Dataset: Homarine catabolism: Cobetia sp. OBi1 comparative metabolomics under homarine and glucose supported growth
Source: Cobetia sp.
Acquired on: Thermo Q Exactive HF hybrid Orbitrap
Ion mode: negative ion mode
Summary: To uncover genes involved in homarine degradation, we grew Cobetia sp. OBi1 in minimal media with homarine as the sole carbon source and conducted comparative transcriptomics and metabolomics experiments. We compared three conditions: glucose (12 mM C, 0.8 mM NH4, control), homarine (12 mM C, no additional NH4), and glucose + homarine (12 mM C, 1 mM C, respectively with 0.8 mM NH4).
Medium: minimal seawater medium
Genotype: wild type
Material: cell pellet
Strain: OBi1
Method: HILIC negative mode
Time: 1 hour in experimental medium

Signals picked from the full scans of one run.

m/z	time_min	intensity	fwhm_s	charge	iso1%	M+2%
185.027	1.84	8.0e5	7	1	7	4
207.012	1.86	8.2e5	7	1	11	3
112.984	1.88	4.2e5	6	-	-	-
61.987	1.93	3.2e6	6	-	-	-
93.033	1.93	4.4e5	100	-	-	-
214.080	1.93	3.9e5	30	1	11	-
61.001	1.93	3.8e5	6	-	-	-
156.012	1.95	1.4e7	203	-	-	-
106.040	1.95	6.7e6	5	1	5	-
107.035	1.95	8.5e5	6	-	-	-
132.056	1.95	6.7e5	4	-	-	-
210.059	1.95	5.6e5	10	1	7	-
215.074	1.95	4.3e5	35	-	-	-
145.051	1.95	4.1e5	4	-	-	-
120.056	1.95	4.0e5	3	-	-	-
130.040	1.95	3.3e5	4	-	-	-
105.045	1.95	3.1e5	5	-	-	-
205.159	1.97	3.8e5	488	-	-	-
116.079	1.97	3.4e5	3	-	-	-
199.007	1.97	3.3e5	7	-	-	-
61.987	1.98	3.5e6	13	-	-	-
115.075	2.00	8.0e6	6	1	7	-
183.102	2.00	6.7e5	6	1	10	-
75.008	2.02	5.1e5	73	-	-	-
138.019	2.05	4.8e5	9	-	-	-
135.044	2.11	3.8e5	3	-	-	-
82.040	2.14	5.2e5	10	-	-	-
68.013	2.14	3.1e5	12	-	-	-
106.040	2.16	4.5e6	6	1	6	1
135.044	2.16	1.1e6	5	-	-	-
107.035	2.16	6.8e5	6	1	5	-
91.029	2.16	5.9e5	6	-	-	-
92.024	2.16	4.3e5	6	-	-	-
132.056	2.16	4.0e5	6	-	-	-
120.056	2.16	3.2e5	4	-	-	-
65.013	2.17	7.1e5	7	-	-	-
61.987	2.21	3.1e6	28	-	-	-
61.001	2.21	4.0e5	27	-	-	-
169.086	2.21	3.6e5	6	1	9	-
169.008	2.22	4.6e5	6	-	-	-
116.933	2.22	3.5e5	9	-	-	-
114.935	2.24	7.5e5	9	-	-	-
237.124	2.24	5.5e5	20	1	12	-
101.060	2.26	4.7e6	4	1	5	-
91.021	2.26	3.0e6	5	-	-	-
121.028	2.28	2.0e6	3	1	7	-
209.045	2.28	1.7e6	3	-	-	-
159.102	2.28	5.1e5	4	-	-	-
357.062	2.29	5.8e5	4	-	-	-
178.026	2.29	4.9e5	4	-	-	-
166.053	2.34	1.4e6	500	-	-	-
154.946	2.34	6.1e5	155	-	-	-
87.044	2.38	4.0e5	85	-	-	-
172.957	2.43	1.9e6	162	-	-	-
116.927	2.43	6.0e5	21	-	-	-
337.906	2.43	5.7e5	34	-	-	-
114.935	2.45	8.7e5	81	-	-	-
116.933	2.45	4.1e5	11	-	-	-
125.034	2.50	4.1e5	4	-	-	-
96.959	2.51	8.1e5	38	-	-	-
124.990	2.53	1.1e6	20	-	-	-
76.987	2.63	4.5e5	4	-	-	-
112.998	2.63	4.1e5	7	-	-	-
65.013	2.65	8.9e5	5	-	-	-
106.040	2.67	6.2e6	6	1	5	-
83.024	2.67	1.1e6	6	-	-	-
109.040	2.67	8.7e5	6	1	5	-
107.035	2.67	7.9e5	6	-	-	-
91.029	2.67	7.7e5	6	-	-	-
82.040	2.67	6.2e5	5	-	-	-
92.024	2.67	6.0e5	5	-	-	-
145.051	2.67	3.8e5	6	-	-	-
120.056	2.67	3.5e5	6	-	-	-
65.013	2.75	6.0e5	4	-	-	-
106.040	2.77	6.8e6	4	1	5	-
107.035	2.77	1.0e6	4	-	-	-
132.056	2.77	6.6e5	4	1	6	-
120.056	2.77	4.3e5	4	-	-	-
145.051	2.77	4.1e5	4	-	-	-
92.024	2.77	3.7e5	5	-	-	-
105.045	2.77	3.4e5	4	-	-	-
130.040	2.77	3.2e5	4	-	-	-
241.083	2.77	3.2e5	35	1	15	-
96.959	2.78	6.5e5	11	-	-	-
116.927	2.82	5.5e5	16	-	-	-
125.035	2.87	1.8e6	35	-	-	-
107.035	2.99	8.6e5	17	-	-	-
132.056	2.99	5.0e5	17	-	-	-
120.056	2.99	3.4e5	17	-	-	-
129.060	3.02	7.1e6	19	-	-	-
133.991	3.02	5.1e5	25	-	-	-
130.063	3.07	3.6e5	20	-	-	-
96.959	3.11	4.4e5	13	-	-	-
75.008	3.12	5.5e5	64	-	-	-
106.040	3.14	6.0e6	8	1	4	-
65.013	3.14	8.0e5	4	-	-	-
91.029	3.14	6.5e5	17	-	-	-
92.024	3.14	5.4e5	4	-	-	-
145.051	3.14	3.7e5	4	-	-	-
116.927	3.16	5.7e5	78	-	-	-
106.040	3.36	4.1e6	14	1	5	-
65.013	3.36	4.1e5	6	-	-	-
96.959	3.41	4.4e5	19	-	-	-
93.033	3.55	4.6e5	70	-	-	-
210.059	3.55	3.3e5	21	-	-	-
186.006	3.56	5.0e5	23	-	-	-
106.040	3.58	6.3e6	7	1	5	-
91.029	3.58	5.5e5	14	-	-	-
132.056	3.58	5.2e5	6	-	-	-
145.051	3.58	3.9e5	7	-	-	-
120.056	3.58	3.5e5	7	-	-	-
61.987	3.60	2.8e6	11	-	-	-
75.008	3.60	5.2e5	73	-	-	-
112.998	3.60	4.1e5	231	-	-	-
61.001	3.60	3.6e5	29	-	-	-
82.040	3.63	6.0e5	4	-	-	-
65.013	3.63	4.0e5	7	-	-	-
87.008	3.71	8.6e5	25	1	4	-
274.093	3.75	9.0e5	26	1	12	-
96.959	3.80	5.3e5	17	-	-	-
61.987	3.83	2.7e6	11	-	-	-
111.019	3.85	6.7e5	14	1	5	-
115.020	3.86	4.3e5	16	-	-	-
96.959	3.93	4.4e5	4	-	-	-
106.040	3.97	8.6e6	8	1	5	1
83.024	3.97	1.2e6	11	1	4	-
107.035	3.97	1.0e6	5	1	4	-
109.040	3.97	1.0e6	13	1	6	-
91.029	3.97	8.6e5	7	-	-	-
132.056	3.97	7.4e5	4	1	7	-
145.051	3.97	5.7e5	4	1	8	-
120.056	3.97	5.1e5	4	1	5	-
130.040	3.97	3.4e5	4	-	-	-
68.013	3.97	3.3e5	6	-	-	-
105.045	3.97	3.2e5	13	-	-	-
121.051	3.97	3.2e5	9	-	-	-
133.051	3.97	3.1e5	8	-	-	-
65.013	3.98	6.8e5	6	-	-	-
82.040	3.98	6.5e5	6	-	-	-
92.024	3.98	5.4e5	8	-	-	-
96.959	4.02	4.7e5	23	-	-	-
111.019	4.03	3.8e5	7	-	-	-
189.033	4.07	3.0e5	44	-	-	-
106.040	4.17	7.3e6	4	1	5	-
107.035	4.17	1.1e6	4	-	-	-
91.029	4.17	7.9e5	4	-	-	-
65.013	4.17	6.7e5	4	-	-	-
132.056	4.17	5.8e5	4	-	-	-
92.024	4.17	5.2e5	4	-	-	-
145.051	4.17	4.1e5	4	-	-	-
120.056	4.17	4.0e5	4	-	-	-
133.051	4.17	3.1e5	4	-	-	-
121.051	4.17	3.1e5	4	-	-	-
148.051	4.17	3.0e5	4	-	-	-
126.904	4.32	1.0e6	18	-	-	-
235.953	4.32	3.8e5	24	-	-	-
93.033	4.37	3.1e5	12	-	-	-
106.040	4.38	9.1e6	5	1	5	1
91.029	4.38	8.4e5	6	1	5	-
132.056	4.38	7.1e5	5	-	-	-
145.051	4.38	5.9e5	4	-	-	-
120.056	4.38	5.3e5	4	-	-	-
130.040	4.38	4.3e5	4	-	-	-
133.051	4.38	4.2e5	4	-	-	-
131.035	4.38	3.6e5	4	-	-	-
118.040	4.38	3.2e5	4	-	-	-
148.051	4.38	3.2e5	4	-	-	-
61.987	4.41	1.4e7	22	-	-	-
248.973	4.41	8.5e6	657	-	-	-
146.965	4.41	3.1e5	18	-	-	-
83.024	4.46	1.3e6	4	-	-	-
65.013	4.46	8.7e5	4	-	-	-
91.029	4.46	7.5e5	4	-	-	-
82.040	4.46	6.6e5	4	-	-	-
68.013	4.46	3.4e5	4	-	-	-
111.055	4.46	3.3e5	4	-	-	-
96.959	4.48	4.2e5	10	-	-	-
106.040	4.53	6.6e6	3	1	5	-
107.035	4.53	1.0e6	8	-	-	-
132.056	4.53	6.3e5	3	-	-	-
145.051	4.53	3.9e5	3	-	-	-
120.056	4.53	3.8e5	3	-	-	-
130.040	4.53	3.8e5	3	-	-	-
105.045	4.53	3.1e5	3	-	-	-
179.087	4.55	3.2e6	37	1	7	2
271.075	4.55	4.7e5	29	1	12	-
334.070	4.55	3.8e5	23	-	-	-
266.089	4.56	1.3e6	30	-	-	-
329.085	4.56	1.1e6	24	1	12	-
180.094	4.63	4.6e5	36	-	-	-
96.959	4.63	3.9e5	20	-	-	-
135.043	4.66	3.9e5	32	-	-	-
106.040	4.67	5.6e6	7	1	5	-
132.056	4.67	4.7e5	7	-	-	-
120.056	4.67	3.3e5	7	-	-	-
145.051	4.67	3.2e5	7	-	-	-
134.046	4.69	2.2e7	34	1	6	1
139.031	4.69	6.3e6	32	1	6	-
61.987	4.92	2.6e6	17	-	-	-
164.071	4.92	2.3e6	26	-	-	-
116.927	4.92	4.5e5	39	-	-	-
106.040	5.08	4.5e6	4	1	5	-
132.056	5.08	4.3e5	4	-	-	-
91.029	5.08	4.3e5	4	-	-	-
83.024	5.10	6.3e5	16	-	-	-
93.033	5.15	4.0e5	5	-	-	-
61.987	5.18	2.5e6	9	-	-	-
91.029	5.21	4.2e5	5	-	-	-
89.023	5.28	5.9e5	36	1	5	-
93.033	5.29	3.3e5	18	-	-	-
116.927	5.31	4.7e5	107	-	-	-
160.061	5.33	1.3e6	48	-	-	-
91.029	5.39	5.8e5	9	-	-	-
65.013	5.39	5.4e5	5	-	-	-
82.040	5.39	5.4e5	5	-	-	-
92.024	5.39	4.1e5	6	-	-	-
106.040	5.41	5.5e6	8	1	6	-
107.035	5.41	7.6e5	8	-	-	-
132.056	5.41	5.2e5	8	1	7	-
120.056	5.41	3.3e5	8	-	-	-
145.051	5.41	3.3e5	7	-	-	-
96.959	5.42	3.9e5	12	-	-	-
93.033	5.52	3.0e5	4	-	-	-
139.058	5.62	5.8e5	25	-	-	-
114.935	5.69	5.3e5	5	-	-	-
114.935	5.76	5.3e5	112	-	-	-
111.019	5.89	6.9e6	31	-	-	-
107.035	5.89	7.2e5	4	-	-	-
132.056	5.89	3.9e5	4	-	-	-
93.033	5.89	3.3e5	127	-	-	-
243.062	5.92	6.6e6	31	1	9	1
306.058	5.92	1.6e6	36	1	10	-
487.132	5.92	3.9e5	21	1	24	-
61.987	5.94	2.1e6	20	-	-	-
75.008	5.94	4.9e5	241	-	-	-
112.022	5.94	3.3e5	30	-	-	-
279.039	5.99	4.5e5	30	-	-	-
65.013	6.00	9.1e5	7	-	-	-
91.029	6.00	6.0e5	5	-	-	-
68.013	6.00	3.2e5	7	-	-	-
92.024	6.02	5.8e5	6	-	-	-
76.987	6.02	3.7e5	6	-	-	-
106.040	6.05	6.9e6	6	1	5	-
83.024	6.05	1.3e6	9	1	3	-
107.035	6.05	8.1e5	6	-	-	-
82.040	6.05	6.8e5	8	-	-	-
132.056	6.05	4.8e5	6	1	13	-
145.051	6.05	3.8e5	6	-	-	-
120.056	6.05	3.5e5	7	-	-	-
82.029	6.05	3.1e5	9	-	-	-
109.040	6.07	9.8e5	8	-	-	-
91.029	6.07	7.1e5	5	-	-	-
61.987	6.12	2.2e6	9	-	-	-
61.987	6.26	2.2e6	6	-	-	-
61.987	6.33	2.2e6	17	-	-	-
96.959	6.50	5.7e5	87	-	-	-
106.040	6.52	5.3e6	4	1	5	-
65.013	6.52	7.5e5	4	-	-	-
91.029	6.52	6.4e5	4	-	-	-
92.024	6.52	4.9e5	4	-	-	-
132.056	6.52	3.6e5	4	-	-	-
145.051	6.52	3.3e5	4	-	-	-
126.997	6.57	1.3e6	42	-	-	-
61.987	6.58	2.2e6	29	-	-	-
130.086	6.65	4.8e5	13	-	-	-
76.969	6.69	1.2e6	500	-	-	-
128.034	6.70	1.8e6	49	1	6	-
95.979	6.70	1.2e6	485	-	-	-
130.086	6.70	5.0e5	35	-	-	-
96.959	6.98	4.0e5	10	-	-	-
232.924	7.05	3.1e5	52	-	-	-
94.979	7.06	2.2e7	499	-	-	-
172.957	7.06	2.6e6	68	-	-	-
154.946	7.06	7.3e5	67	-	-	-
96.976	7.08	8.0e5	376	-	-	-
116.927	7.09	4.5e5	44	-	-	-
146.045	7.21	3.5e5	15	-	-	-
61.987	7.32	1.7e6	8	-	-	-
61.987	7.43	1.5e6	9	-	-	-
356.875	7.57	3.1e5	37	-	-	-
106.040	7.64	3.2e6	11	1	6	-
61.987	7.64	1.5e6	7	-	-	-
107.035	7.64	6.8e5	6	-	-	-
132.056	7.64	4.3e5	5	-	-	-
61.000	7.65	3.7e5	54	-	-	-
80.916	7.67	2.6e7	45	-	-	-
78.918	7.67	2.1e7	44	-	-	-
142.916	7.67	3.6e6	51	-	-	-
140.918	7.67	3.4e6	51	-	-	-
96.959	7.67	5.1e5	50	-	-	-
178.843	7.69	3.5e5	40	-	-	-
61.987	7.70	1.4e6	4	-	-	-
267.073	7.70	5.3e5	20	1	13	-
180.841	7.72	3.7e5	38	-	-	-
61.987	7.79	1.4e6	5	-	-	-
61.996	7.79	4.3e5	13	-	-	-
114.935	7.82	3.1e5	4	-	-	-
358.873	7.84	3.2e5	40	-	-	-
61.987	7.86	1.7e6	4	-	-	-
182.824	7.86	4.3e5	56	-	-	-
169.849	7.86	3.6e5	58	-	-	-
114.935	7.91	3.1e5	15	-	-	-
61.987	7.93	2.0e6	5	-	-	-
301.683	7.94	6.3e5	52	-	-	-
61.001	7.98	3.7e5	11	-	-	-
254.882	7.99	1.9e6	74	-	-	-
252.884	7.99	1.9e6	75	-	-	-
303.681	8.01	7.7e5	53	-	-	-
305.679	8.01	4.3e5	51	-	-	-
106.040	8.11	2.3e6	8	-	-	-
107.035	8.11	4.9e5	17	-	-	-
109.040	8.11	4.7e5	32	-	-	-
132.056	8.11	3.1e5	16	-	-	-
61.987	8.18	1.9e6	16	-	-	-
96.976	8.18	7.7e5	63	-	-	-
330.861	8.18	4.2e5	29	1	15	99
96.969	8.18	4.1e5	4	-	-	-
242.078	8.21	3.4e6	16	1	10	-
110.035	8.26	4.1e5	16	-	-	-
107.035	8.28	4.3e5	10	-	-	-
116.071	8.34	1.2e6	26	1	7	-
132.867	8.39	3.1e5	8	-	-	-
258.982	8.42	4.0e5	58	-	-	-
153.039	8.44	1.1e6	17	1	4	-
92.927	8.44	3.4e5	8	-	-	-
260.980	8.51	3.9e5	47	-	-	-
80.964	8.54	7.0e5	5	-	-	-
136.891	8.56	3.7e5	96	-	-	-
61.987	8.57	1.8e6	21	-	-	-
167.836	8.61	4.2e5	32	-	-	-
80.964	8.62	6.7e5	25	-	-	-
169.833	8.62	4.8e5	36	-	-	-
151.025	8.62	3.4e5	17	1	8	-
256.059	8.64	3.9e5	24	1	10	36
134.894	8.66	1.1e6	98	-	-	-
130.956	8.66	9.3e5	89	-	-	-
61.996	8.66	3.5e5	13	-	-	-
132.953	8.67	3.9e5	54	-	-	-
215.032	8.69	2.1e6	51	1	6	33
210.931	8.69	1.4e6	46	-	-	-
61.987	8.71	2.3e6	8	-	-	-
72.942	8.71	4.7e5	10	-	-	-
209.934	8.71	3.4e5	47	1	14	38
208.934	8.76	3.2e6	47	-	-	-
286.912	8.77	5.1e5	42	-	-	-
312.908	8.77	3.4e5	36	1	28	44
61.987	8.81	2.5e6	6	-	-	-
61.987	8.86	2.8e6	5	-	-	-
106.040	8.86	2.7e6	15	-	-	-
81.045	8.87	4.0e5	17	1	6	-
125.034	8.91	3.8e5	17	-	-	-
61.987	8.96	3.1e6	4	-	-	-
330.919	8.97	5.1e5	37	-	-	-
94.924	8.99	7.4e5	35	-	-	-
246.057	9.00	4.2e5	85	-	-	-
80.964	9.05	6.7e5	5	-	-	-
74.939	9.05	3.1e5	16	-	-	-
83.024	9.07	8.5e5	164	-	-	-
318.061	9.16	2.5e6	13	1	12	33
287.069	9.16	7.6e5	14	1	10	-
282.084	9.18	2.6e6	14	1	10	-
323.046	9.18	8.4e5	13	1	11	31
232.924	9.20	3.1e5	39	-	-	-
112.998	9.21	3.6e5	264	-	-	-
94.924	9.26	7.6e5	11	-	-	-
94.924	9.35	8.0e5	14	-	-	-
74.939	9.35	7.1e5	19	-	-	-
61.987	9.44	7.8e6	53	-	-	-
160.080	9.44	1.1e6	17	-	-	-
74.939	9.46	7.9e5	5	-	-	-
195.053	9.47	1.3e6	17	1	10	34
159.077	9.48	1.8e7	17	-	-	-
141.066	9.50	1.5e8	18	1	7	-
177.043	9.50	3.7e7	18	1	7	34
213.020	9.50	5.3e6	16	1	6	66
142.063	9.50	1.1e6	18	-	-	-
217.014	9.50	5.9e5	17	-	-	-
248.052	9.50	4.3e5	49	-	-	-
199.025	9.50	3.3e5	18	-	-	-
96.969	9.51	4.9e7	72	1	0	38
114.935	9.51	3.3e5	36	-	-	-
97.972	9.53	5.4e5	71	-	-	-
117.066	9.53	5.1e5	17	-	-	-
80.974	9.53	4.6e5	40	-	-	-
92.927	9.58	1.2e6	82	-	-	-
251.077	9.58	4.7e5	16	1	9	-
98.973	9.58	4.4e5	71	-	-	-
94.924	9.64	8.3e5	8	-	-	-
201.088	9.65	4.9e5	18	1	11	-
70.945	9.68	6.3e6	32	-	-	-
72.942	9.68	5.2e6	33	-	-	-
74.939	9.68	1.1e6	19	-	-	-
140.975	9.68	9.4e5	11	-	-	-
87.971	9.68	8.6e5	12	-	-	-
142.972	9.68	8.3e5	11	-	-	-
195.975	9.68	7.6e5	11	-	-	-
193.978	9.68	5.6e5	12	-	-	-
197.972	9.68	4.0e5	11	-	-	-
144.969	9.68	3.2e5	11	-	-	-
89.968	9.70	5.9e5	11	-	-	-
